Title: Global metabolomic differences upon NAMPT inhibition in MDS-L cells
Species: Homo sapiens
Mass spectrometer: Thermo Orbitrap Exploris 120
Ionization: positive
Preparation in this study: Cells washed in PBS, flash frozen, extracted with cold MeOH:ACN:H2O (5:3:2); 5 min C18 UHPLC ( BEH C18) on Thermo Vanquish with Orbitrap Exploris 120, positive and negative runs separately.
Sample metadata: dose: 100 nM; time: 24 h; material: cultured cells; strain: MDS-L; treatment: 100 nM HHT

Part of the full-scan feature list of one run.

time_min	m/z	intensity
2.24	89.008	5.7e4
2.24	417.283	4.7e4
2.24	114.017	4.6e4
2.24	535.288	4.4e4
2.24	552.636	4.3e4
2.24	766.538	4.2e4
2.24	133.905	4.2e4
2.24	406.748	4.1e4
2.24	277.177	4.0e4
2.24	738.543	3.2e4
2.24	304.894	3.5e5
2.24	337.105	2.6e5
2.24	285.206	2.0e5
2.24	174.128	1.7e5
2.24	323.162	1.3e5
2.24	329.230	1.1e5
2.24	155.994	1.0e5
2.24	67.042	9.2e4
2.24	337.235	8.4e4
2.24	373.256	8.2e4
2.24	75.100	6.9e4
2.24	331.189	6.6e4
2.24	250.178	6.5e4
2.24	174.953	6.4e4
2.24	508.857	5.3e4
2.24	751.546	5.2e4
2.24	351.215	5.1e4
2.24	768.589	5.1e4
2.24	154.967	4.1e4
2.24	224.012	4.1e4
2.24	764.558	4.1e4
2.25	302.233	4.5e5
2.25	158.964	4.1e5
2.25	205.017	2.7e5
2.25	97.515	2.6e5
2.25	330.264	1.5e5
2.25	163.991	1.2e5
2.25	546.270	6.7e4
2.25	112.520	5.7e4
2.25	181.988	5.6e4
2.25	230.212	5.4e4
2.25	72.081	4.9e4
2.25	475.289	4.7e4
2.25	368.301	4.5e4
2.25	371.277	4.2e4
2.25	223.169	3.9e4
2.25	822.523	3.8e4
2.25	679.461	3.8e4
2.25	200.000	3.8e4
2.25	370.355	3.1e5
2.25	131.534	2.9e5
2.25	99.512	2.5e5
2.25	159.969	2.1e5
2.25	110.071	1.6e5
2.25	97.076	1.5e5
2.25	123.079	1.4e5
2.25	112.087	1.4e5
2.25	755.540	1.2e5
2.25	129.128	7.5e4
2.25	131.035	6.5e4
2.25	415.303	6.5e4
2.25	249.183	5.7e4
2.25	766.575	5.7e4
2.25	353.299	5.0e4
2.25	728.521	4.3e4
2.25	165.991	4.0e4
2.25	132.102	3.9e4
2.25	747.610	3.2e4
2.25	126.103	2.1e5
2.25	101.071	1.5e5
2.25	327.214	1.4e5
2.25	328.357	1.1e5
2.25	465.225	7.9e4
2.25	830.568	7.9e4
2.25	101.035	7.6e4
2.25	488.301	7.5e4
2.25	346.347	6.7e4
2.25	744.554	6.4e4
2.25	119.086	4.9e4
2.25	430.841	4.6e4
2.25	70.065	4.5e4
2.25	699.910	4.2e4
2.25	281.248	4.1e4
2.25	848.540	3.1e4
2.25	697.432	2.9e4
2.26	391.165	2.4e5
2.26	414.241	2.0e5
2.26	369.182	1.2e5
2.26	450.217	8.7e4
2.26	105.520	5.0e4
2.26	209.013	4.0e4
2.26	361.233	3.8e4
2.26	427.141	1.5e5
2.26	193.122	9.2e4
2.26	422.186	5.8e4
2.26	675.419	5.4e4
2.26	405.159	4.8e4
2.26	291.193	4.1e4
2.27	128.118	3.5e5
2.27	87.092	3.4e5
